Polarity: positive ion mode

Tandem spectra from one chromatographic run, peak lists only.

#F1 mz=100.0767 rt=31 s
100.075 / 1000, 85.518 / 56

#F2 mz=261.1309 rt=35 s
261.127 / 1000, 214.054 / 148, 204.034 / 133, 190.047 / 127, 211.076 / 118,
95.087 / 106, 153.025 / 103, 145.014 / 97, 91.037 / 94, 202.050 / 88,
219.993 / 85, 97.024 / 82, 133.018 / 82, 112.079 / 79, 135.064 / 76,
155.982 / 76, 234.076 / 76, 113.058 / 73, 120.079 / 73, 176.122 / 73,
185.117 / 70, 194.088 / 70

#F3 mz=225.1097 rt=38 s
225.107 / 1000, 160.076 / 174, 194.064 / 174, 206.079 / 171, 109.066 / 157,
134.061 / 117, 132.082 / 114, 113.007 / 107, 140.041 / 107, 95.061 / 104,
209.084 / 100, 207.087 / 97, 97.066 / 90, 197.084 / 87, 207.140 / 87,
87.047 / 84, 103.039 / 84, 110.974 / 84, 165.051 / 84, 181.048 / 84,
85.029 / 80, 172.955 / 80

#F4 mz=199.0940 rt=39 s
199.091 / 1000, 163.077 / 149, 154.090 / 143, 119.019 / 123, 99.046 / 114,
109.065 / 91, 139.081 / 91, 186.071 / 91, 133.069 / 88, 135.039 / 84,
157.023 / 84, 129.093 / 81, 97.044 / 78, 138.085 / 78, 153.089 / 78,
162.099 / 75, 84.044 / 71, 166.036 / 68, 183.099 / 68, 135.080 / 65,
154.051 / 65, 181.059 / 65

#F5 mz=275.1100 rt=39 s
275.110 / 1000, 99.043 / 168, 211.141 / 98, 257.146 / 95, 239.158 / 82,
116.069 / 76, 165.054 / 76, 178.049 / 76, 167.047 / 73, 217.101 / 68,
223.123 / 68, 97.027 / 65, 130.093 / 65, 191.072 / 65, 197.081 / 65,
107.061 / 62, 187.007 / 62, 213.161 / 62, 126.061 / 60, 246.027 / 60,
203.106 / 57, 246.094 / 57

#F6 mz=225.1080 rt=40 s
225.109 / 1000, 97.067 / 132, 203.022 / 98, 209.098 / 87, 93.035 / 85,
122.063 / 72, 207.074 / 72, 154.938 / 68, 148.026 / 66, 179.035 / 64,
136.928 / 57, 152.077 / 57, 163.094 / 51, 167.070 / 51, 119.078 / 49,
123.081 / 49, 183.036 / 49, 206.104 / 49, 81.046 / 47, 108.043 / 47,
206.076 / 47, 124.992 / 45

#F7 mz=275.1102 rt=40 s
275.112 / 1000, 123.044 / 110, 152.043 / 97, 207.070 / 94, 193.053 / 83,
230.166 / 81, 259.127 / 81, 133.025 / 78, 217.108 / 78, 251.076 / 75,
146.056 / 73, 233.061 / 73, 135.078 / 70, 246.105 / 70, 270.926 / 70,
259.092 / 65, 144.112 / 62, 257.051 / 62, 126.093 / 59, 164.116 / 59,
211.141 / 59, 234.947 / 59

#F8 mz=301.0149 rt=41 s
221.059 / 1000, 186.090 / 391, 222.061 / 252, 185.081 / 229, 223.056 / 185,
301.019 / 136, 299.150 / 128, 157.072 / 83, 222.019 / 83, 284.146 / 77,
152.057 / 57, 167.075 / 56, 186.059 / 54, 83.977 / 51, 184.077 / 51,
187.080 / 51, 150.092 / 47, 219.018 / 45, 246.996 / 45, 132.083 / 44,
102.091 / 42, 155.066 / 42

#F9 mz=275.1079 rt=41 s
275.109 / 1000, 259.106 / 78, 165.052 / 76, 257.146 / 76, 219.135 / 68,
256.051 / 68, 169.017 / 64, 205.071 / 64, 260.120 / 62, 139.035 / 54,
152.066 / 54, 190.048 / 54, 155.104 / 50, 169.091 / 50, 157.084 / 46,
147.022 / 44, 201.042 / 44, 216.019 / 44, 177.021 / 42, 93.058 / 40,
159.153 / 38, 177.090 / 38

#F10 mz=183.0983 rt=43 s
183.100 / 1000, 166.087 / 128, 125.060 / 88, 165.056 / 85, 167.070 / 85,
165.122 / 77, 141.049 / 73, 172.050 / 66, 137.083 / 64, 170.026 / 64,
123.082 / 62, 127.042 / 62, 113.018 / 60, 172.075 / 60, 121.064 / 58,
140.043 / 58, 113.959 / 53, 133.034 / 53, 79.050 / 51, 148.975 / 51,
155.066 / 49, 139.073 / 47

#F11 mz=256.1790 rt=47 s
239.149 / 1000, 133.084 / 383, 89.059 / 229, 177.112 / 123, 99.050 / 107,
195.126 / 92, 142.046 / 86, 209.122 / 68, 81.050 / 55, 121.026 / 55,
239.103 / 55, 81.071 / 51, 241.042 / 51, 98.977 / 49, 201.092 / 47,
96.046 / 45, 225.114 / 45, 240.140 / 43, 110.042 / 41, 142.014 / 41,
150.101 / 41, 212.171 / 41

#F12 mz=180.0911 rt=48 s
171.086 / 1000, 180.092 / 729, 173.058 / 99, 133.025 / 97, 91.040 / 94,
81.070 / 86, 172.087 / 75, 118.915 / 70, 139.074 / 70, 144.017 / 70,
142.071 / 59, 155.015 / 56, 151.083 / 54, 162.083 / 54, 122.070 / 51,
97.064 / 46, 143.105 / 46

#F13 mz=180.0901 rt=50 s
171.086 / 1000, 180.088 / 338, 118.045 / 170, 125.094 / 131, 162.085 / 129,
151.068 / 100, 143.107 / 87, 171.135 / 68, 151.040 / 64, 149.020 / 62,
126.026 / 56, 141.044 / 54, 127.074 / 46, 161.080 / 46, 153.076 / 44,
149.061 / 42, 123.042 / 39, 140.988 / 39, 155.035 / 39, 115.005 / 37,
95.042 / 35, 136.929 / 35

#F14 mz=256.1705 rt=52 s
239.149 / 1000, 89.059 / 372, 133.088 / 220, 177.111 / 194, 240.147 / 163,
195.123 / 78, 151.098 / 72, 139.051 / 59, 160.065 / 59, 211.019 / 59,
141.090 / 56, 144.070 / 56, 220.062 / 56, 175.081 / 54, 165.089 / 52,
192.071 / 52, 134.085 / 48, 174.073 / 48, 183.080 / 48, 193.035 / 46,
239.060 / 46, 94.038 / 44

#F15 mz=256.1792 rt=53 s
239.148 / 1000, 89.058 / 353, 240.156 / 166, 177.107 / 130, 133.087 / 121,
203.105 / 51, 180.109 / 45, 179.061 / 41, 181.060 / 41, 191.067 / 41,
214.042 / 41, 181.098 / 40, 231.077 / 38, 81.033 / 37, 155.073 / 37,
182.062 / 37, 187.043 / 37, 151.094 / 36, 151.107 / 36, 237.082 / 34,
152.984 / 33, 79.043 / 32

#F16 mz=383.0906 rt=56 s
383.094 / 1000, 225.109 / 967, 183.098 / 418, 226.115 / 186, 225.086 / 153,
223.089 / 135, 209.076 / 110, 269.061 / 105, 271.110 / 99, 223.038 / 97,
181.083 / 84, 215.088 / 84, 225.065 / 84, 219.107 / 82, 229.059 / 82,
239.046 / 82, 273.118 / 79, 347.187 / 79, 349.246 / 69, 157.089 / 66,
204.036 / 66, 221.038 / 66

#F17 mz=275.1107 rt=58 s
275.110 / 1000, 189.105 / 75, 259.126 / 68, 217.107 / 66, 223.099 / 65,
231.130 / 63, 248.088 / 54, 202.131 / 52, 161.067 / 49, 75.043 / 45,
232.003 / 45, 187.053 / 44, 195.092 / 44, 229.040 / 44, 84.045 / 42,
231.081 / 42, 177.989 / 40, 184.056 / 40, 199.097 / 37, 215.092 / 37,
229.065 / 37, 142.053 / 35

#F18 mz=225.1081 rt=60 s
225.107 / 1000, 113.967 / 98, 147.041 / 82, 195.064 / 77, 81.034 / 75,
109.068 / 72, 209.081 / 72, 189.126 / 69, 207.096 / 69, 140.070 / 67,
153.051 / 67, 142.031 / 64, 143.105 / 62, 173.062 / 62, 125.062 / 57,
141.961 / 57, 209.151 / 57, 113.060 / 54, 165.056 / 54, 167.096 / 51,
122.025 / 49, 141.004 / 49

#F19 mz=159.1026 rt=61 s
141.091 / 1000, 97.064 / 150, 159.099 / 131, 95.085 / 83, 123.076 / 69,
142.094 / 65, 125.002 / 42, 98.068 / 39, 113.964 / 37, 114.090 / 28,
138.046 / 25, 139.050 / 23, 148.055 / 23, 113.062 / 22, 156.016 / 21,
85.024 / 20

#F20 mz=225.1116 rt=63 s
225.109 / 1000, 149.095 / 148, 209.156 / 132, 170.080 / 95, 198.972 / 93,
122.069 / 85, 198.143 / 85, 207.113 / 82, 155.063 / 79, 206.068 / 74,
209.064 / 74, 145.014 / 71, 185.048 / 71, 111.079 / 69, 197.103 / 69,
215.060 / 69, 113.064 / 66, 208.133 / 66, 127.049 / 63, 189.056 / 63,
178.059 / 58, 97.027 / 56

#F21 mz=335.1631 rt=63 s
335.166 / 1000, 233.076 / 144, 179.042 / 137, 179.082 / 124, 195.058 / 113,
223.039 / 113, 301.131 / 113, 123.043 / 110, 291.121 / 107, 272.044 / 103,
326.191 / 100, 141.087 / 89, 175.037 / 89, 272.182 / 89, 113.065 / 82,
181.204 / 82, 301.106 / 82, 175.057 / 79, 265.095 / 79, 289.145 / 79,
333.040 / 79, 183.098 / 76

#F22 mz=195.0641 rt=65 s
195.063 / 1000, 135.044 / 147, 89.059 / 86, 176.037 / 86, 151.035 / 71,
179.137 / 63, 163.026 / 61, 138.095 / 57, 133.085 / 53, 165.050 / 53,
154.029 / 50, 168.051 / 50, 170.974 / 44, 175.061 / 44, 137.979 / 42,
140.041 / 42, 107.050 / 40, 177.081 / 40

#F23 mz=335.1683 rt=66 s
335.169 / 1000, 318.192 / 148, 214.079 / 121, 229.036 / 107, 258.019 / 107,
159.031 / 104, 177.053 / 104, 182.999 / 101, 151.102 / 97, 331.121 / 97,
237.066 / 94, 174.087 / 84, 176.047 / 84, 315.083 / 84, 319.021 / 84,
328.064 / 84, 275.119 / 81, 133.085 / 77, 223.093 / 77, 306.066 / 77,
195.122 / 74, 247.078 / 74

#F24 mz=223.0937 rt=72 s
223.093 / 1000, 205.096 / 22, 109.065 / 21, 147.888 / 18, 173.046 / 18,
207.104 / 17, 98.103 / 16, 115.019 / 15, 220.064 / 15, 84.043 / 15,
133.103 / 15, 84.960 / 14, 165.053 / 14, 194.042 / 14, 210.105 / 14,
139.078 / 14, 159.103 / 14, 176.071 / 14, 187.097 / 14, 180.092 / 13,
121.105 / 13, 164.100 / 12

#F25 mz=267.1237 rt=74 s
267.120 / 1000, 213.043 / 140, 147.044 / 126, 151.065 / 106, 177.058 / 106,
108.043 / 99, 168.051 / 96, 257.068 / 89, 121.104 / 85, 180.983 / 85,
221.154 / 78, 222.091 / 75, 245.005 / 75, 265.054 / 75, 141.091 / 72,
165.088 / 72, 195.046 / 72, 265.132 / 72, 163.042 / 65, 231.138 / 65,
249.142 / 65, 190.999 / 61

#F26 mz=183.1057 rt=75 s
165.090 / 1000, 123.080 / 782, 137.097 / 623, 125.061 / 397, 99.043 / 389,
97.067 / 339, 165.052 / 269, 125.021 / 191, 147.081 / 191, 109.100 / 179,
159.974 / 179, 177.976 / 179, 137.123 / 156, 155.108 / 140, 141.097 / 136,
122.040 / 132, 123.045 / 121, 137.062 / 121, 126.036 / 117, 138.056 / 117,
119.084 / 109, 137.019 / 105

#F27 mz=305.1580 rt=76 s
305.155 / 1000, 241.082 / 134, 125.057 / 99, 244.062 / 94, 177.138 / 91,
99.047 / 86, 205.071 / 86, 165.129 / 80, 137.066 / 78, 148.054 / 75,
197.028 / 75, 217.056 / 75, 246.083 / 75, 129.067 / 72, 266.995 / 67,
269.978 / 67, 168.032 / 64, 261.138 / 64, 187.063 / 54, 235.132 / 54,
303.008 / 54, 151.033 / 51

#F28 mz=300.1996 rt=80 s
283.179 / 1000, 89.060 / 349, 177.112 / 264, 284.176 / 261, 133.083 / 125,
137.061 / 109, 195.122 / 98, 165.001 / 90, 239.059 / 90, 280.190 / 82,
181.049 / 79, 210.009 / 79, 202.995 / 76, 281.044 / 71, 111.073 / 68,
185.084 / 65, 204.982 / 65, 233.102 / 65, 274.091 / 65, 195.013 / 63,
212.088 / 60, 255.056 / 57

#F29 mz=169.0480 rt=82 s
169.048 / 1000, 141.054 / 686, 126.029 / 149, 123.086 / 114, 133.063 / 103,
109.030 / 87, 108.027 / 78, 160.050 / 66, 151.074 / 58, 155.000 / 54,
158.965 / 54, 110.062 / 52, 152.074 / 48, 123.040 / 45, 152.139 / 43,
110.037 / 39, 143.044 / 39, 111.046 / 37, 146.995 / 37

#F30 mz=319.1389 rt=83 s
319.140 / 1000, 317.129 / 274, 317.205 / 195, 263.078 / 185, 246.072 / 130,
246.118 / 130, 317.161 / 103, 224.066 / 99, 185.081 / 96, 198.091 / 96,
215.031 / 96, 253.149 / 96, 317.252 / 96, 89.064 / 92, 271.061 / 89,
284.026 / 89, 303.139 / 86, 118.090 / 82, 249.073 / 82, 114.069 / 79,
126.973 / 79, 137.071 / 79

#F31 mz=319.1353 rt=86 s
319.136 / 1000, 155.073 / 201, 303.145 / 188, 113.061 / 146, 158.009 / 133,
251.088 / 117, 301.161 / 113, 151.038 / 110, 109.030 / 104, 161.003 / 104,
159.923 / 100, 180.070 / 100, 284.187 / 97, 258.061 / 91, 161.077 / 84,
259.122 / 81, 85.025 / 74, 181.081 / 74, 277.092 / 74, 317.123 / 71,
177.096 / 68, 263.043 / 68

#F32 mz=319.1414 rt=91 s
303.144 / 1000, 211.074 / 415, 81.071 / 377, 261.135 / 311, 93.073 / 302,
199.025 / 302, 156.101 / 274, 238.081 / 255, 183.033 / 245, 233.047 / 245,
256.110 / 245, 264.222 / 245, 317.213 / 245, 145.019 / 236, 249.184 / 236,
302.213 / 236, 306.172 / 236, 304.150 / 217, 171.014 / 208, 251.096 / 208,
175.096 / 198, 198.993 / 198

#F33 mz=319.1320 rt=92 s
319.133 / 1000, 261.132 / 183, 303.140 / 147, 317.119 / 138, 163.026 / 97,
302.146 / 64, 254.073 / 60, 159.074 / 59, 160.076 / 55, 233.059 / 45,
217.126 / 41, 259.045 / 40, 273.115 / 40, 163.073 / 38, 294.980 / 38,
157.084 / 36, 300.180 / 36, 247.069 / 35, 260.052 / 33, 134.063 / 31,
198.088 / 29

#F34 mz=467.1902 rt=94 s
467.189 / 1000, 251.090 / 126, 267.114 / 126, 171.042 / 86, 283.163 / 83,
309.135 / 83, 269.126 / 80, 355.051 / 80, 383.972 / 80, 437.488 / 78,
122.097 / 75, 254.077 / 75, 367.040 / 72, 434.167 / 72, 226.105 / 70,
228.064 / 70, 268.139 / 70, 419.108 / 70, 351.067 / 64, 297.147 / 62,
415.065 / 62, 392.219 / 59

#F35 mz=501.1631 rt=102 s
501.157 / 1000, 203.048 / 141, 294.084 / 134, 385.150 / 127, 297.131 / 117,
355.008 / 110, 373.156 / 110, 211.089 / 107, 289.138 / 107, 311.044 / 100,
352.066 / 100, 303.064 / 96, 102.062 / 93, 208.984 / 93, 265.106 / 93,
185.075 / 89, 197.048 / 86, 255.084 / 86, 272.077 / 86, 149.062 / 82,
161.988 / 82, 199.029 / 82

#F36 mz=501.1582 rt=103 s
501.158 / 1000, 137.061 / 266, 283.151 / 142, 219.029 / 133, 377.090 / 133,
499.154 / 120, 312.666 / 117, 268.064 / 114, 409.048 / 104, 310.129 / 95,
449.062 / 95, 480.665 / 95, 120.080 / 89, 175.102 / 89, 197.080 / 89,
231.165 / 89, 295.153 / 89, 203.050 / 85, 237.106 / 85, 308.084 / 85,
128.011 / 82, 283.126 / 82

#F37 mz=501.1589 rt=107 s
501.164 / 1000, 285.164 / 122, 137.060 / 107, 236.080 / 105, 325.102 / 102,
499.184 / 102, 306.272 / 97, 352.152 / 95, 217.077 / 87, 319.130 / 85,
247.080 / 82, 129.971 / 77, 420.071 / 77, 252.091 / 75, 404.100 / 75,
399.210 / 72, 267.120 / 70, 285.136 / 70, 157.058 / 67, 284.071 / 67,
299.170 / 67, 301.101 / 65

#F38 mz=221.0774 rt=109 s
221.080 / 1000, 197.065 / 122, 202.057 / 111, 192.102 / 93, 177.120 / 89,
131.039 / 84, 95.016 / 76, 149.062 / 76, 159.013 / 76, 165.069 / 76,
200.031 / 73, 145.023 / 69, 161.099 / 67, 135.043 / 64, 97.064 / 62,
208.031 / 60, 114.060 / 58, 97.030 / 56, 105.066 / 53, 145.066 / 53,
203.035 / 53, 123.127 / 49

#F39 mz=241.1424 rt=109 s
241.140 / 1000, 217.081 / 109, 94.034 / 103, 159.082 / 103, 95.049 / 96,
207.129 / 93, 119.052 / 87, 209.037 / 87, 225.141 / 83, 200.999 / 77,
123.079 / 74, 158.991 / 70, 194.092 / 70, 99.044 / 67, 183.025 / 67,
169.067 / 61, 181.045 / 61, 162.091 / 54, 179.090 / 51

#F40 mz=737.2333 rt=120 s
498.150 / 1000, 498.651 / 424, 185.080 / 215, 499.152 / 199, 501.156 / 187,
259.069 / 142, 186.086 / 80, 340.099 / 68, 432.135 / 62, 518.128 / 60,
351.107 / 51, 170.071 / 50, 237.032 / 48, 499.650 / 46, 293.061 / 41,
519.131 / 40, 227.087 / 37, 249.022 / 36, 649.163 / 35, 115.037 / 33,
535.127 / 33, 184.074 / 32

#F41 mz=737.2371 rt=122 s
498.151 / 1000, 499.153 / 477, 185.082 / 346, 517.124 / 237, 501.151 / 227,
535.121 / 187, 498.290 / 181, 154.061 / 143, 269.081 / 143, 453.136 / 140,
406.112 / 134, 197.080 / 109, 493.182 / 106, 224.038 / 103, 262.149 / 103,
293.172 / 100, 305.062 / 100, 327.080 / 100, 411.235 / 100, 220.022 / 97,
261.075 / 97, 311.193 / 97

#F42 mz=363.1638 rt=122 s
363.163 / 1000, 305.157 / 78, 167.065 / 36, 225.041 / 26, 293.187 / 23,
184.140 / 23, 308.101 / 23, 185.083 / 22, 123.043 / 21, 182.067 / 21,
251.081 / 20, 343.202 / 19, 271.050 / 18, 347.160 / 18, 361.177 / 17,
215.089 / 17, 325.181 / 17, 361.230 / 17, 195.080 / 16, 310.084 / 16,
147.061 / 15, 153.088 / 15

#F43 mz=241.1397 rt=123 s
241.142 / 1000, 137.097 / 120, 121.077 / 96, 153.081 / 90, 197.128 / 88,
99.083 / 73, 220.105 / 73, 223.113 / 73, 237.032 / 71, 182.068 / 64,
183.083 / 64, 187.131 / 62, 158.095 / 60, 131.080 / 58, 211.057 / 58,
180.119 / 56, 155.000 / 54, 191.032 / 51, 163.112 / 49, 205.094 / 47,
207.105 / 47, 223.164 / 47

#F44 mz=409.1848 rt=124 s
409.184 / 1000, 365.149 / 415, 407.186 / 128, 391.201 / 89, 277.093 / 75,
321.118 / 67, 207.055 / 63, 391.103 / 59, 393.189 / 58, 233.057 / 55,
389.131 / 55, 366.150 / 49, 209.065 / 48, 290.141 / 46, 368.230 / 46,
139.006 / 42, 225.106 / 42, 211.080 / 41, 314.133 / 41, 399.043 / 41,
162.095 / 40, 227.042 / 40

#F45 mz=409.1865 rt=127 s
409.187 / 1000, 391.192 / 252, 407.189 / 161, 209.079 / 102, 210.087 / 58,
223.090 / 57, 181.050 / 55, 393.160 / 51, 243.052 / 49, 261.067 / 48,
197.053 / 44, 149.096 / 42, 392.194 / 40, 306.134 / 38, 230.084 / 35,
407.140 / 34, 198.076 / 33, 190.088 / 32, 225.117 / 32, 262.032 / 32,
274.135 / 32, 304.091 / 32

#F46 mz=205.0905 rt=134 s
205.091 / 1000, 183.077 / 217, 161.065 / 83, 139.052 / 72, 148.052 / 30,
174.074 / 26, 181.039 / 26, 145.019 / 24, 189.048 / 19, 141.086 / 18,
164.033 / 18, 163.028 / 13, 126.047 / 13, 184.071 / 12, 152.059 / 12,
203.088 / 12, 145.003 / 11, 119.087 / 10, 115.027 / 10, 95.076 / 9,
146.059 / 8, 159.097 / 8

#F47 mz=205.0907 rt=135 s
205.090 / 1000, 183.077 / 122, 161.064 / 40, 145.018 / 23, 163.021 / 16,
126.042 / 15, 189.042 / 9, 152.062 / 9, 141.095 / 8, 171.066 / 7,
100.990 / 6, 139.048 / 6, 185.077 / 5

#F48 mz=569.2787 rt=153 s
569.276 / 1000, 566.284 / 160, 511.272 / 104, 181.049 / 103, 323.147 / 103,
267.153 / 66, 325.164 / 53, 567.303 / 47, 151.040 / 46, 324.149 / 46,
343.103 / 45, 307.157 / 37, 171.114 / 36, 179.081 / 36, 285.009 / 36,
549.192 / 36, 409.140 / 34, 265.099 / 29, 287.015 / 28, 213.045 / 27,
365.095 / 27, 489.168 / 27

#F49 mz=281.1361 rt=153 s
281.136 / 1000, 265.144 / 159, 81.070 / 94, 201.129 / 92, 149.057 / 82,
225.092 / 82, 136.040 / 80, 121.057 / 78, 209.077 / 76, 149.103 / 72,
139.085 / 69, 174.097 / 69, 81.056 / 62, 125.059 / 62, 229.036 / 62,
161.083 / 58, 201.105 / 58, 261.064 / 58, 263.121 / 58, 268.054 / 56,
199.077 / 53, 211.080 / 51

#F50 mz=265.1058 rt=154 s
265.104 / 1000, 103.054 / 172, 173.059 / 153, 249.106 / 138, 136.073 / 119,
205.079 / 116, 190.059 / 109, 189.127 / 103, 248.174 / 103, 133.109 / 97,
145.065 / 97, 232.082 / 94, 85.065 / 88, 217.075 / 88, 245.145 / 88,
115.048 / 84, 189.094 / 84, 218.100 / 84, 237.102 / 84, 119.080 / 81,
253.042 / 81, 203.060 / 78

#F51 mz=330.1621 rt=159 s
330.163 / 1000, 237.089 / 132, 308.146 / 125, 286.132 / 91, 275.102 / 84,
155.104 / 70, 255.125 / 69, 167.067 / 56, 233.064 / 54, 207.052 / 52,
298.165 / 50, 145.018 / 50, 238.095 / 48, 241.084 / 47, 312.129 / 41,
137.059 / 41, 307.095 / 41, 181.063 / 39, 219.056 / 39, 249.094 / 38,
178.078 / 36, 265.123 / 35

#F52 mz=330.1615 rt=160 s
330.162 / 1000, 311.128 / 68, 207.053 / 67, 308.148 / 62, 220.096 / 47,
151.077 / 39, 211.083 / 39, 255.112 / 35, 237.094 / 34, 167.067 / 33,
233.098 / 31, 286.137 / 30, 155.103 / 29, 189.080 / 29, 183.080 / 28,
298.160 / 28, 145.018 / 26, 249.094 / 26, 89.058 / 25, 312.122 / 25,
163.023 / 24, 242.089 / 23

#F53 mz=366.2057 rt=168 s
89.059 / 1000, 133.086 / 542, 349.184 / 366, 361.186 / 256, 177.111 / 225,
366.201 / 198, 305.156 / 180, 172.089 / 153, 261.129 / 151, 203.106 / 140,
101.061 / 132, 317.157 / 121, 137.059 / 117, 216.115 / 117, 318.159 / 101,
166.091 / 100, 350.186 / 100, 87.045 / 96, 189.114 / 96, 322.176 / 95,
173.083 / 85, 145.084 / 84

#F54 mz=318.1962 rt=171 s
133.085 / 1000, 89.060 / 837, 177.112 / 378, 167.033 / 250, 80.055 / 239,
124.080 / 217, 155.100 / 176, 87.043 / 167, 146.094 / 163, 102.067 / 126,
181.054 / 52, 221.139 / 49, 168.035 / 48, 283.155 / 47, 134.091 / 47,
111.074 / 43, 164.107 / 43, 281.202 / 43, 168.106 / 39, 170.117 / 39,
213.110 / 37, 158.070 / 34

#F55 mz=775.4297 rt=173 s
775.430 / 1000, 771.474 / 21, 772.485 / 11

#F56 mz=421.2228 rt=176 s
421.222 / 1000, 418.716 / 208, 205.086 / 112, 89.060 / 64, 173.058 / 62,
419.216 / 58, 410.231 / 58, 217.086 / 58, 133.085 / 48, 418.215 / 48,
167.070 / 41, 265.105 / 38, 190.063 / 34, 145.063 / 30, 235.096 / 28,
401.161 / 27, 315.085 / 23, 330.109 / 19, 410.735 / 19, 383.148 / 17,
393.212 / 17, 269.149 / 16

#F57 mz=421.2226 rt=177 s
421.223 / 1000, 418.715 / 164, 133.085 / 95, 89.059 / 95, 205.085 / 67,
410.234 / 62, 419.220 / 49, 173.060 / 44, 410.734 / 36, 418.212 / 36,
167.069 / 36, 217.085 / 36, 235.096 / 32, 265.103 / 31, 393.209 / 27,
177.113 / 26, 247.097 / 21, 349.183 / 21, 405.209 / 18, 214.132 / 16,
305.158 / 15, 317.156 / 14

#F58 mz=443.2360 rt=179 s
443.236 / 1000, 440.729 / 206, 440.228 / 111, 432.245 / 67, 89.059 / 65,
441.231 / 61, 133.086 / 53, 432.747 / 29, 437.236 / 24, 393.212 / 21,
361.183 / 17, 177.112 / 16, 441.732 / 15, 433.248 / 14, 349.185 / 14,
405.211 / 14, 207.052 / 13, 261.130 / 13, 233.068 / 13, 418.219 / 12,
305.157 / 11, 172.089 / 11

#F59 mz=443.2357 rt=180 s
443.236 / 1000, 440.728 / 181, 440.229 / 87, 89.061 / 68, 432.247 / 66,
441.231 / 55, 133.087 / 40, 437.235 / 24, 393.209 / 21, 432.748 / 20,
349.183 / 18, 177.111 / 15, 233.067 / 13, 261.127 / 12, 247.134 / 11,
305.161 / 11, 441.729 / 11, 433.248 / 10, 361.178 / 10, 269.146 / 10,
405.209 / 10, 188.102 / 9

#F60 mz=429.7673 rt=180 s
89.060 / 1000, 133.085 / 777, 177.111 / 234, 421.256 / 194, 393.208 / 150,
101.061 / 148, 349.181 / 136, 145.087 / 97, 405.210 / 84, 361.182 / 82,
283.176 / 73, 421.754 / 64, 87.043 / 61, 189.112 / 61, 166.091 / 58,
221.137 / 58, 195.123 / 56, 192.114 / 56, 305.157 / 56, 327.197 / 55,
239.150 / 54, 261.132 / 49
